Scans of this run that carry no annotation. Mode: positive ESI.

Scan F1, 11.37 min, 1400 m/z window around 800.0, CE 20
308.0976; I=100
308.1206; I=55
308.1286; I=58

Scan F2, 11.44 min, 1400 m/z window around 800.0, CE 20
137.1459; I=100
249.0704; I=69
249.0827; I=45

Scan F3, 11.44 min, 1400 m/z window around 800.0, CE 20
137.1434; I=100
249.0691; I=46
425.2069; I=29
425.2356; I=23

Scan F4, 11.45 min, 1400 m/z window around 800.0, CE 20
137.1438; I=100
249.0794; I=48
425.1964; I=12
425.2091; I=16
425.2241; I=11
425.2387; I=17

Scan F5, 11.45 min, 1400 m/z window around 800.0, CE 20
137.1427; I=100
249.0641; I=32
249.0788; I=36
425.1953; I=22
425.2212; I=22

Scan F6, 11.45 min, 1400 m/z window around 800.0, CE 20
137.1422; I=100
249.0751; I=36
425.1740; I=9
425.2128; I=25
425.2408; I=5

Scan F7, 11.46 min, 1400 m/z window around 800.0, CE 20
137.1425; I=100
249.0727; I=48
249.0802; I=39
425.1848; I=11
425.2091; I=15
425.2267; I=19

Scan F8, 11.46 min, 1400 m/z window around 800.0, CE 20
137.1427; I=100
231.0724; I=25
249.0707; I=26
249.0823; I=27
425.1720; I=6
425.2013; I=17
425.2167; I=30
425.2492; I=6

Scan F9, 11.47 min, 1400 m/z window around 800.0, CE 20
137.1326; I=36
137.1444; I=100
231.0658; I=29
231.0774; I=12
249.0670; I=20
249.0793; I=42
420.2497; I=13
420.2656; I=6
425.2148; I=9
425.2364; I=9

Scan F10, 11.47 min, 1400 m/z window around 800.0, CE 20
137.1421; I=100
249.0550; I=25
249.0658; I=48
249.0806; I=63
425.1996; I=23
425.2184; I=15

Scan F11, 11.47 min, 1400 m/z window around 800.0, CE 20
137.1443; I=100
249.0702; I=35
249.0799; I=31

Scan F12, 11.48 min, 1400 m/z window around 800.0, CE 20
137.1441; I=100
249.0812; I=54
420.2616; I=35
425.2090; I=41
425.2277; I=32

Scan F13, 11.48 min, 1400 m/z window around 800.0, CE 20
137.1398; I=96
137.1483; I=100
249.0764; I=70

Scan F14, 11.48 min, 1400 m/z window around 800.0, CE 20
137.1438; I=100
249.0728; I=64

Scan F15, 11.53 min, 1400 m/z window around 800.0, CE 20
124.0946; I=100

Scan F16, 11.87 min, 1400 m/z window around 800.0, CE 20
124.0970; I=100

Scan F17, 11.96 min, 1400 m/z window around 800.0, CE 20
124.0918; I=100

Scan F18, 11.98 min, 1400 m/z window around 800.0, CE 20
124.0954; I=100

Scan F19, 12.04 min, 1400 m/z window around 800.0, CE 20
124.0929; I=100

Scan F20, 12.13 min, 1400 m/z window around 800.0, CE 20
124.0987; I=100

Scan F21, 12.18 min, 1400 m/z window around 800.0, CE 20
124.0972; I=100
219.1920; I=58

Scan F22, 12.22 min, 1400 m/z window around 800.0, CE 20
124.0988; I=100

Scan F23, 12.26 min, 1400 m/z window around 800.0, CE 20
124.0979; I=100

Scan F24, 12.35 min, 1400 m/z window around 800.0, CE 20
124.0944; I=100

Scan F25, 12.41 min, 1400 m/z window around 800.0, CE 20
242.3009; I=100

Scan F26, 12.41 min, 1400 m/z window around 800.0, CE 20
242.3012; I=100

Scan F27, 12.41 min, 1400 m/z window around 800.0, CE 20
242.3007; I=68
242.3134; I=100

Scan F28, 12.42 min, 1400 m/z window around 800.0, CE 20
242.3075; I=100

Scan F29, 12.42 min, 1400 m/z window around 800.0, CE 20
242.2981; I=100

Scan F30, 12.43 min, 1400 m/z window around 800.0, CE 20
242.2906; I=30
242.3047; I=100

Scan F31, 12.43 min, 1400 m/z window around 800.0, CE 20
242.3082; I=100

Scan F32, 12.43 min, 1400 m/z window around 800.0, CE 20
158.1640; I=100

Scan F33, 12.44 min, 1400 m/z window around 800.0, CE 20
124.0979; I=96
158.1663; I=100
242.3004; I=58
242.3096; I=45

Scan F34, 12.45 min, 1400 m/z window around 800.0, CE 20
158.1674; I=100
242.3026; I=64

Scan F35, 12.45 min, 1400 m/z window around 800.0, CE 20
158.1667; I=93
240.2462; I=100
240.2574; I=44

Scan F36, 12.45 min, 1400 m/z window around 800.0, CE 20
158.1681; I=100
240.2576; I=62

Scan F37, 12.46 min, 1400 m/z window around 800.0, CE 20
158.1695; I=52
240.2493; I=100

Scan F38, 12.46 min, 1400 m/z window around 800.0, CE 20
240.2388; I=57
240.2484; I=100

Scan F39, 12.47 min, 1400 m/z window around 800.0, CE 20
240.2504; I=100
240.2662; I=51

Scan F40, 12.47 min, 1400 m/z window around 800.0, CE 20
240.2477; I=100

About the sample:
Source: Centella asiatica
Instrument: Waters Synapt-XS
Study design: Callus of Centella asiatica was grown under white fluorescent light, giving white callus, or under white LED light, giving purple callus. Methanolic extracts of the two callus lines were profiled by untargeted UHPLC-HDMS to find newly synthesised anthocyanins and co-pigments.
Callus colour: white
Method: HSS T3 C18 reversed phase, positive ESI, Synapt XS
Material: callus
Treatment: white fluorescent light
Extract: methanol
Study: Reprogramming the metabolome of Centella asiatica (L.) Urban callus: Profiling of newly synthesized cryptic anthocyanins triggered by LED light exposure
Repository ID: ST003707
